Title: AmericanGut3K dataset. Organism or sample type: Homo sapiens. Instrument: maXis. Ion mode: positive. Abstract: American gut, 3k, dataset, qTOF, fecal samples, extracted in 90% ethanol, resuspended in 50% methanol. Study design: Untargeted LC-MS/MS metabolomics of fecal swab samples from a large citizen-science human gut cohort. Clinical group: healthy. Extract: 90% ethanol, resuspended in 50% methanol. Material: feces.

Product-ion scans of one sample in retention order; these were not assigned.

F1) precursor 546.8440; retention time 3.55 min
masses = [87.043, 89.061, 103.040, 133.086, 144.078, 166.091, 177.116, 210.117, 327.202, 545.286]
heights = [21, 100, 24, 85, 26, 24, 27, 30, 20, 34]

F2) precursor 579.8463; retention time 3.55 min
masses = [89.061, 133.084, 144.080, 193.051, 237.077, 568.858, 569.348, 571.326, 571.836, 579.846]
heights = [30, 100, 24, 53, 30, 32, 33, 66, 40, 85]

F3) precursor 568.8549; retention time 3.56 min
masses = [87.044, 89.059, 133.085, 177.114, 188.102, 199.124, 243.159, 254.145, 560.847, 567.306]
heights = [20, 63, 100, 22, 11, 23, 17, 19, 14, 95]

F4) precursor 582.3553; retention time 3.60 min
masses = [87.042, 89.059, 133.086, 155.098, 177.112, 178.122, 221.137, 243.156, 265.167, 580.355]
heights = [15, 67, 100, 27, 67, 12, 50, 31, 13, 17]

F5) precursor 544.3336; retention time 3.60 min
masses = [165.020, 183.104, 201.114, 245.140, 333.196, 509.286, 510.287, 527.297, 528.311, 544.328]
heights = [7, 7, 100, 35, 9, 28, 8, 30, 11, 53]

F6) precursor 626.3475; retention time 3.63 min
masses = [245.937, 247.932, 269.937, 331.953, 476.999, 541.011, 622.024, 623.033, 624.033, 626.349]
heights = [5, 4, 4, 5, 3, 11, 6, 100, 35, 16]

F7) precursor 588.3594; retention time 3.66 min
masses = [133.085, 183.102, 201.112, 202.115, 245.136, 333.187, 553.330, 571.327, 586.043, 588.366]
heights = [17, 21, 100, 15, 18, 13, 19, 24, 23, 60]

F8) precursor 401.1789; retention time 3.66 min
masses = [115.957, 133.969, 187.063, 247.936, 273.853, 309.029, 343.177, 377.001, 383.175, 401.178]
heights = [9, 11, 9, 8, 6, 7, 7, 6, 6, 100]

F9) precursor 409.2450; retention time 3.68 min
masses = [133.086, 166.087, 189.113, 215.129, 216.132, 259.154, 303.173, 347.205, 391.229, 392.233]
heights = [8, 7, 5, 100, 10, 11, 6, 7, 25, 6]

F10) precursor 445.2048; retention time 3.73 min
masses = [105.031, 128.070, 133.084, 225.164, 275.110, 387.206, 428.322, 430.334, 431.338, 445.203]
heights = [5, 5, 9, 6, 7, 7, 10, 42, 5, 100]

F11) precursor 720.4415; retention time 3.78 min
masses = [89.059, 133.087, 201.112, 202.121, 245.154, 271.160, 289.168, 703.411, 717.330, 720.443]
heights = [25, 18, 100, 18, 13, 19, 26, 26, 17, 73]

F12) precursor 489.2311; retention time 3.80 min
masses = [89.058, 119.086, 133.084, 144.072, 177.115, 221.143, 287.130, 319.131, 431.218, 489.233]
heights = [7, 6, 10, 9, 7, 16, 8, 9, 7, 100]

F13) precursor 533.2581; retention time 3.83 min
masses = [89.060, 102.068, 201.131, 320.177, 363.166, 523.211, 528.031, 530.307, 530.897, 533.258]
heights = [6, 3, 3, 2, 5, 3, 3, 3, 2, 100]

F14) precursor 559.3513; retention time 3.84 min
masses = [89.060, 197.116, 215.129, 216.132, 259.154, 303.182, 523.310, 541.322, 542.322, 559.352]
heights = [7, 7, 100, 14, 13, 16, 23, 17, 7, 17]

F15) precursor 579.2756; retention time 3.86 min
masses = [177.117, 185.117, 228.117, 316.132, 419.119, 533.261, 577.220, 577.288, 577.314, 579.278]
heights = [8, 12, 8, 8, 10, 10, 12, 100, 94, 94]

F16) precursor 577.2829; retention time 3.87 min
masses = [185.116, 215.132, 231.082, 389.153, 435.157, 519.254, 539.282, 557.323, 574.288, 577.286]
heights = [3, 5, 4, 3, 3, 2, 3, 2, 3, 100]

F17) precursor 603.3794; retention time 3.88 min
masses = [89.059, 133.085, 215.128, 216.132, 259.155, 303.181, 347.208, 567.337, 585.350, 603.380]
heights = [5, 7, 100, 15, 21, 15, 6, 13, 25, 25]

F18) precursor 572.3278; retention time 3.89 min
masses = [89.057, 144.078, 215.128, 216.132, 259.154, 303.181, 509.294, 555.316, 570.656, 572.329]
heights = [21, 10, 100, 20, 14, 12, 8, 8, 12, 46]

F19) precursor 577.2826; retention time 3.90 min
masses = [175.095, 180.113, 199.124, 199.148, 277.951, 284.173, 519.281, 574.316, 575.306, 577.284]
heights = [7, 5, 6, 4, 4, 5, 15, 7, 7, 100]

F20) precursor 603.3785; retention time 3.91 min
masses = [89.059, 215.128, 216.131, 259.155, 303.180, 347.206, 567.340, 585.349, 586.353, 603.374]
heights = [13, 100, 10, 15, 15, 8, 28, 17, 9, 24]

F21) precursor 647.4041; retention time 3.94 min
masses = [133.087, 215.129, 216.133, 259.156, 303.179, 347.209, 611.363, 629.371, 630.377, 647.407]
heights = [13, 100, 13, 16, 11, 8, 9, 14, 7, 27]

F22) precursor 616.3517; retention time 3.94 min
masses = [133.088, 204.977, 215.126, 243.944, 245.938, 246.922, 289.948, 349.963, 540.009, 616.348]
heights = [38, 41, 98, 67, 89, 44, 43, 44, 48, 100]

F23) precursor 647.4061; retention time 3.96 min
masses = [89.058, 133.084, 215.128, 216.132, 259.155, 303.185, 611.370, 629.375, 644.005, 647.404]
heights = [8, 20, 100, 21, 25, 20, 15, 18, 11, 22]

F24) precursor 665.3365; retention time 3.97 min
masses = [87.044, 185.118, 304.870, 589.320, 597.156, 605.333, 607.366, 622.035, 662.394, 665.338]
heights = [5, 3, 4, 3, 5, 3, 5, 3, 5, 100]

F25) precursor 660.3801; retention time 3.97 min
masses = [89.059, 103.038, 125.095, 133.084, 185.118, 215.127, 216.127, 259.157, 303.178, 660.375]
heights = [24, 17, 19, 15, 39, 100, 16, 15, 17, 71]

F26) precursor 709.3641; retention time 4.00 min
masses = [190.126, 205.108, 274.899, 319.138, 409.252, 539.265, 651.360, 706.394, 706.434, 709.364]
heights = [5, 6, 5, 6, 5, 6, 12, 5, 6, 100]

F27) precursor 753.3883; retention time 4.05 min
masses = [87.047, 225.187, 363.160, 369.004, 381.180, 699.314, 749.430, 751.290, 751.414, 753.390]
heights = [8, 8, 8, 10, 13, 8, 8, 8, 8, 100]

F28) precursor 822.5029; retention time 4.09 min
masses = [89.059, 155.067, 197.119, 215.129, 216.128, 303.184, 554.213, 788.475, 805.474, 822.501]
heights = [15, 16, 15, 100, 16, 29, 12, 18, 20, 75]

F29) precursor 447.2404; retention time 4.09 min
masses = [89.061, 97.101, 193.050, 215.132, 339.196, 427.245, 428.315, 430.333, 431.339, 447.242]
heights = [17, 16, 22, 14, 13, 13, 33, 83, 16, 100]

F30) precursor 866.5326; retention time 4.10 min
masses = [133.088, 192.090, 197.119, 215.129, 216.133, 259.152, 282.251, 508.190, 850.495, 866.540]
heights = [17, 7, 14, 100, 12, 18, 8, 7, 8, 77]

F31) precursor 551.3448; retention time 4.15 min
masses = [149.097, 199.135, 200.137, 299.177, 300.183, 331.201, 424.266, 548.322, 549.343, 549.402]
heights = [7, 100, 31, 23, 15, 9, 8, 12, 28, 6]

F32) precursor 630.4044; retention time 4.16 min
masses = [89.059, 133.087, 137.098, 199.134, 200.138, 287.177, 331.208, 595.372, 596.374, 630.405]
heights = [9, 14, 7, 100, 10, 5, 6, 17, 12, 87]

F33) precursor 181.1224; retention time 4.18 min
masses = [89.058, 109.103, 113.964, 131.972, 145.100, 163.113, 163.972, 181.126]
heights = [10, 7, 7, 7, 16, 11, 5, 100]

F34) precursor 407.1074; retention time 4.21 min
masses = [78.032, 106.029, 107.030, 124.039, 125.041, 229.061, 407.107]
heights = [8, 60, 7, 100, 9, 5, 10]

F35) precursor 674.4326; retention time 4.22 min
masses = [89.058, 133.088, 159.125, 177.111, 199.135, 200.135, 215.127, 467.129, 507.316, 674.428]
heights = [5, 11, 4, 10, 100, 13, 7, 4, 4, 51]

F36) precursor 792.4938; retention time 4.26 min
masses = [212.144, 229.143, 274.075, 317.192, 324.133, 376.058, 494.188, 790.415, 790.909, 792.496]
heights = [11, 100, 10, 32, 11, 13, 10, 10, 11, 76]

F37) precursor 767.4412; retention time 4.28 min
masses = [117.072, 199.135, 200.131, 215.121, 295.679, 599.148, 763.497, 764.484, 765.442, 767.439]
heights = [4, 8, 4, 4, 5, 5, 5, 10, 9, 100]

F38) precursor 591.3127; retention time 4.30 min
masses = [271.145, 299.141, 300.142, 333.183, 348.207, 464.211, 466.234, 467.239, 589.300, 591.320]
heights = [11, 49, 23, 12, 12, 14, 97, 25, 33, 100]

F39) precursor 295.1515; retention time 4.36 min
masses = [105.070, 135.056, 135.116, 145.048, 153.121, 161.063, 177.165, 235.129, 293.136, 295.150]
heights = [9, 10, 8, 10, 21, 10, 9, 25, 10, 100]

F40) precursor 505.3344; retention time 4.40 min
masses = [129.143, 167.109, 199.128, 252.131, 252.979, 277.069, 444.331, 502.597, 503.305, 505.332]
heights = [4, 5, 6, 5, 4, 4, 4, 4, 10, 100]

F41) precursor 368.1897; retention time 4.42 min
masses = [95.088, 114.083, 132.009, 149.103, 246.941, 288.072, 307.154, 308.167, 322.189, 368.185]
heights = [12, 11, 20, 10, 13, 10, 23, 20, 12, 100]

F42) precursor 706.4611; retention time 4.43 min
masses = [89.058, 133.087, 143.106, 144.111, 177.111, 211.178, 221.138, 243.154, 690.441, 706.455]
heights = [17, 29, 81, 16, 13, 7, 10, 8, 7, 100]

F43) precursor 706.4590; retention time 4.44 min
masses = [143.106, 144.110, 159.104, 177.112, 187.134, 221.142, 281.096, 689.428, 703.218, 706.453]
heights = [100, 9, 8, 13, 11, 7, 7, 15, 16, 94]

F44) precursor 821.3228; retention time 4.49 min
masses = [119.099, 194.053, 237.079, 287.182, 430.125, 725.890, 795.942, 801.326, 818.361, 821.321]
heights = [11, 9, 14, 9, 13, 9, 13, 13, 9, 100]

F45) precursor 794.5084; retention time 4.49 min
masses = [133.087, 143.106, 144.108, 362.991, 429.122, 691.315, 729.911, 791.273, 791.374, 794.512]
heights = [21, 100, 12, 13, 13, 15, 23, 25, 13, 82]

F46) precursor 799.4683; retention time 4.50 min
masses = [149.024, 187.135, 257.158, 385.104, 399.217, 490.220, 591.344, 778.472, 796.524, 799.472]
heights = [11, 12, 17, 11, 16, 11, 12, 15, 19, 100]

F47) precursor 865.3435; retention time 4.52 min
masses = [193.046, 377.052, 385.103, 386.096, 450.200, 483.939, 610.088, 623.283, 789.962, 865.346]
heights = [7, 8, 8, 8, 7, 7, 8, 10, 8, 100]

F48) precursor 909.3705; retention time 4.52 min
masses = [193.121, 298.193, 303.146, 430.131, 508.300, 508.563, 511.070, 532.237, 905.359, 909.380]
heights = [13, 11, 9, 9, 11, 9, 11, 9, 8, 100]

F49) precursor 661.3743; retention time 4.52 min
masses = [133.085, 394.126, 433.092, 449.170, 503.032, 533.301, 658.275, 658.444, 659.428, 661.376]
heights = [6, 5, 5, 6, 7, 7, 8, 5, 5, 100]

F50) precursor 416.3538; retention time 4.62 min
masses = [145.102, 145.995, 161.135, 228.116, 240.995, 273.224, 298.173, 369.365, 389.420, 416.356]
heights = [10, 9, 15, 8, 9, 18, 8, 10, 10, 100]

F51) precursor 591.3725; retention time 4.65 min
masses = [131.978, 157.122, 171.136, 177.117, 245.115, 372.200, 535.042, 589.314, 589.839, 591.371]
heights = [11, 12, 12, 11, 11, 9, 9, 10, 10, 100]

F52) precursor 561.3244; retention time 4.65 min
masses = [111.072, 132.019, 175.131, 251.164, 429.251, 486.070, 553.266, 558.380, 559.266, 561.329]
heights = [11, 11, 10, 11, 12, 11, 17, 12, 17, 100]

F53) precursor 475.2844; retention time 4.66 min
masses = [85.028, 133.974, 175.148, 195.117, 210.914, 291.249, 293.160, 384.721, 473.275, 475.287]
heights = [6, 6, 9, 6, 7, 7, 6, 8, 12, 100]

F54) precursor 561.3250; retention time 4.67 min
masses = [89.060, 117.083, 171.132, 188.102, 191.030, 214.118, 240.153, 424.216, 468.955, 561.326]
heights = [6, 6, 9, 7, 6, 6, 6, 7, 6, 100]

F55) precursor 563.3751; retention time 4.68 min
masses = [83.085, 89.061, 107.100, 181.035, 281.255, 288.935, 401.226, 556.326, 561.323, 563.374]
heights = [4, 3, 3, 3, 4, 3, 4, 3, 22, 100]

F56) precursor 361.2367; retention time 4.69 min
masses = [77.001, 83.083, 93.064, 99.107, 135.118, 137.132, 175.075, 297.127, 356.085, 361.235]
heights = [10, 8, 9, 7, 9, 9, 7, 10, 9, 100]

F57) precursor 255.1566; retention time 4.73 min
masses = [133.092, 149.137, 214.214, 215.108, 220.119, 228.108, 237.069, 239.140, 245.128, 255.155]
heights = [7, 5, 6, 5, 7, 7, 8, 8, 9, 100]

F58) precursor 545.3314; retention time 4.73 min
masses = [176.948, 221.145, 225.184, 235.178, 241.187, 422.246, 507.354, 525.315, 540.253, 545.331]
heights = [6, 6, 15, 6, 6, 6, 11, 6, 5, 100]

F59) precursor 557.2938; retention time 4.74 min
masses = [103.044, 117.092, 131.064, 196.084, 225.184, 233.185, 284.899, 537.737, 554.356, 557.286]
heights = [19, 38, 11, 12, 16, 13, 11, 14, 13, 100]

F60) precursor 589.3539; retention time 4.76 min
masses = [133.083, 225.186, 232.171, 243.191, 410.256, 551.373, 569.419, 586.411, 587.290, 589.351]
heights = [6, 8, 5, 5, 8, 9, 5, 9, 17, 100]

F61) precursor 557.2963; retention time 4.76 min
masses = [76.924, 117.099, 175.130, 215.143, 225.193, 299.194, 350.203, 541.405, 555.248, 557.295]
heights = [11, 20, 21, 11, 11, 11, 12, 15, 11, 100]

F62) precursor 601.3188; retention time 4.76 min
masses = [143.109, 147.118, 181.101, 225.187, 405.050, 592.036, 598.295, 598.849, 599.268, 601.316]
heights = [9, 6, 8, 9, 6, 7, 6, 9, 8, 100]

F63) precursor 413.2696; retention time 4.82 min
masses = [117.844, 121.099, 126.125, 161.129, 163.110, 241.214, 324.295, 375.114, 402.706, 413.266]
heights = [9, 10, 8, 20, 10, 8, 10, 10, 10, 100]

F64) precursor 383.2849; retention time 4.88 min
masses = [171.138, 172.142, 365.252, 366.264]
heights = [100, 12, 12, 3]

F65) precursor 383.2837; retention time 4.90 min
masses = [171.139, 172.142, 365.253, 366.256]
heights = [100, 11, 12, 2]

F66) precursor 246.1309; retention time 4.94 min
masses = [139.050, 143.001, 161.064, 163.030, 171.136, 182.071, 183.079, 189.043, 207.054, 246.131]
heights = [7, 6, 11, 8, 14, 5, 28, 13, 6, 100]

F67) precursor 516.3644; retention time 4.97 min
masses = [89.060, 133.086, 171.138, 172.142, 177.112, 497.333, 498.337, 514.359]
heights = [4, 4, 100, 11, 3, 20, 4, 23]

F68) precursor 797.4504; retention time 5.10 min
masses = [171.139, 309.260, 355.261, 373.275, 391.287, 408.309, 413.264, 414.267, 793.492, 797.446]
heights = [10, 9, 13, 22, 49, 16, 25, 9, 9, 100]

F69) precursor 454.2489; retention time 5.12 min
masses = [103.041, 133.085, 171.137, 277.008, 281.084, 403.115, 409.221, 413.267, 431.191, 454.248]
heights = [10, 11, 100, 7, 7, 7, 7, 17, 8, 86]

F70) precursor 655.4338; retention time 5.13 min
masses = [145.101, 147.118, 325.254, 326.256, 353.247, 371.259, 372.263, 389.269, 390.274, 655.437]
heights = [10, 10, 42, 11, 23, 100, 24, 61, 18, 15]

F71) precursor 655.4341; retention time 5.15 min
masses = [147.117, 199.149, 325.252, 335.237, 353.246, 371.259, 372.264, 389.270, 390.275, 655.432]
heights = [9, 9, 43, 10, 16, 100, 29, 55, 16, 17]

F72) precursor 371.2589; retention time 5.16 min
masses = [145.100, 147.118, 157.102, 199.149, 211.155, 243.138, 325.251, 326.255, 353.244, 371.262]
heights = [30, 42, 11, 16, 11, 15, 92, 34, 34, 100]

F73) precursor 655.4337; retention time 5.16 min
masses = [98.985, 147.116, 325.253, 326.258, 353.248, 371.260, 372.262, 389.269, 390.271, 655.437]
heights = [16, 10, 46, 15, 24, 100, 28, 66, 18, 21]

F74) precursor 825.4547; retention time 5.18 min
masses = [175.150, 409.216, 422.349, 437.191, 438.201, 478.007, 534.909, 803.054, 821.428, 823.459]
heights = [10, 16, 10, 100, 39, 10, 11, 10, 17, 11]

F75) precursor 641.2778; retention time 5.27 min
masses = [171.141, 199.149, 257.199, 259.168, 519.250, 521.244, 581.260, 582.262, 639.298, 641.277]
heights = [10, 21, 10, 10, 10, 21, 25, 13, 32, 100]

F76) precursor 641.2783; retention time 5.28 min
masses = [199.148, 200.150, 259.169, 313.270, 401.188, 521.238, 522.243, 581.254, 639.300, 641.280]
heights = [19, 6, 8, 7, 10, 18, 7, 25, 49, 100]

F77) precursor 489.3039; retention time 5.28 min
masses = [159.118, 247.179, 421.128, 422.150, 444.161, 451.141, 464.142, 487.316, 487.345, 489.303]
heights = [9, 6, 7, 11, 10, 9, 7, 13, 14, 100]

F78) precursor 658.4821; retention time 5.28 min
masses = [115.076, 117.089, 175.132, 233.174, 253.216, 291.219, 349.259, 483.382, 655.331, 658.488]
heights = [12, 100, 76, 52, 13, 50, 15, 12, 26, 17]

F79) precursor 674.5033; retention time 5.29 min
masses = [117.090, 175.136, 233.179, 291.212, 343.136, 357.152, 367.110, 386.129, 657.471, 674.497]
heights = [49, 61, 31, 32, 47, 29, 24, 23, 48, 100]

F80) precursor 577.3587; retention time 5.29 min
masses = [120.012, 215.129, 339.255, 350.055, 450.177, 486.021, 574.347, 575.170, 575.377, 577.354]
heights = [4, 4, 4, 3, 4, 3, 5, 3, 11, 100]

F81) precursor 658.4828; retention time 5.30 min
masses = [117.090, 118.095, 175.133, 177.110, 185.155, 233.175, 291.220, 343.133, 349.252, 407.303]
heights = [100, 12, 52, 13, 22, 65, 32, 15, 13, 14]

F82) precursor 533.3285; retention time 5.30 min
masses = [89.041, 98.985, 229.092, 260.119, 278.180, 405.157, 485.150, 488.531, 531.330, 533.329]
heights = [4, 6, 4, 4, 5, 5, 7, 5, 6, 100]

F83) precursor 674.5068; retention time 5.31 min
masses = [117.091, 197.154, 233.174, 237.173, 291.225, 357.151, 449.250, 620.396, 657.482, 674.511]
heights = [24, 26, 21, 15, 23, 15, 15, 17, 24, 100]

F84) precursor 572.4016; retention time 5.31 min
masses = [117.096, 147.118, 175.152, 185.156, 203.131, 230.018, 233.175, 555.372, 569.238, 569.286]
heights = [11, 9, 9, 100, 13, 11, 12, 23, 10, 16]

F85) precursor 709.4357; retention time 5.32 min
masses = [133.086, 186.157, 363.252, 672.354, 705.390, 705.487, 706.405, 706.449, 707.457, 709.433]
heights = [8, 8, 6, 7, 8, 7, 10, 12, 27, 100]

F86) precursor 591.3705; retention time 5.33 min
masses = [131.085, 133.087, 139.114, 321.245, 327.213, 461.936, 487.333, 510.477, 589.357, 591.372]
heights = [4, 6, 4, 4, 4, 4, 4, 4, 67, 100]

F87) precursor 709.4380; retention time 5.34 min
masses = [177.111, 187.159, 211.108, 323.265, 399.181, 459.003, 706.403, 706.448, 707.449, 709.436]
heights = [15, 11, 11, 11, 11, 11, 15, 13, 11, 100]

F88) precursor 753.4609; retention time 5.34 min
masses = [195.120, 339.250, 393.262, 749.456, 749.774, 750.465, 750.511, 751.467, 751.492, 753.456]
heights = [8, 14, 9, 16, 10, 21, 9, 17, 15, 100]

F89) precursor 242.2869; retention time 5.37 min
masses = [116.986, 119.085, 144.111, 146.936, 196.945, 200.227, 220.823, 242.284]
heights = [6, 6, 8, 5, 8, 6, 8, 100]

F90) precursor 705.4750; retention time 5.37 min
masses = [121.101, 135.120, 163.152, 208.140, 339.266, 357.087, 357.280, 358.283, 375.289, 703.422]
heights = [5, 12, 6, 6, 8, 6, 100, 28, 10, 11]

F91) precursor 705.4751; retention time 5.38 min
masses = [211.150, 215.179, 221.156, 235.171, 355.261, 357.279, 358.284, 373.269, 375.294, 703.420]
heights = [6, 7, 6, 8, 7, 100, 23, 6, 6, 10]

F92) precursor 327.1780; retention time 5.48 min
masses = [107.092, 123.115, 149.135, 167.006, 191.059, 281.145, 284.260, 325.165, 325.194, 327.180]
heights = [4, 4, 8, 4, 5, 5, 4, 4, 4, 100]

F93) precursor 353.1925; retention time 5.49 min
masses = [145.006, 169.033, 171.129, 174.072, 231.124, 293.182, 314.168, 331.195, 334.232, 353.191]
heights = [16, 11, 10, 10, 9, 14, 10, 44, 17, 100]

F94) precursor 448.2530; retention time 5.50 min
masses = [269.186, 305.213, 401.169, 402.240, 419.175, 421.135, 423.142, 426.144, 444.145, 448.256]
heights = [42, 26, 24, 21, 43, 18, 16, 35, 23, 100]

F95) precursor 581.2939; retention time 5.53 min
masses = [145.102, 147.115, 171.137, 201.161, 261.184, 439.293, 461.253, 521.283, 523.249, 581.293]
heights = [10, 10, 12, 11, 14, 9, 11, 23, 20, 100]

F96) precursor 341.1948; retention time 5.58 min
masses = [109.102, 116.072, 117.069, 148.049, 177.130, 233.065, 269.067, 289.263, 339.252, 341.193]
heights = [1, 2, 1, 1, 2, 1, 2, 1, 17, 100]

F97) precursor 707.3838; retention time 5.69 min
masses = [109.072, 269.204, 321.267, 358.857, 371.172, 385.178, 440.984, 705.402, 705.434, 707.382]
heights = [12, 17, 10, 10, 14, 14, 12, 18, 20, 100]

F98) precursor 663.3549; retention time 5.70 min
masses = [89.059, 199.132, 227.192, 321.240, 547.283, 586.362, 605.363, 661.363, 661.410, 663.354]
heights = [11, 14, 11, 12, 15, 14, 10, 11, 12, 100]

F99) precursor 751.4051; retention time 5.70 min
masses = [87.043, 125.097, 200.108, 339.250, 649.372, 661.419, 693.418, 747.473, 749.471, 751.410]
heights = [13, 10, 10, 10, 14, 9, 11, 10, 24, 100]

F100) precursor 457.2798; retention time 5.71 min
masses = [92.018, 161.135, 279.123, 339.141, 411.271, 411.315, 430.670, 455.216, 455.311, 457.278]
heights = [11, 14, 12, 21, 10, 11, 10, 10, 14, 100]
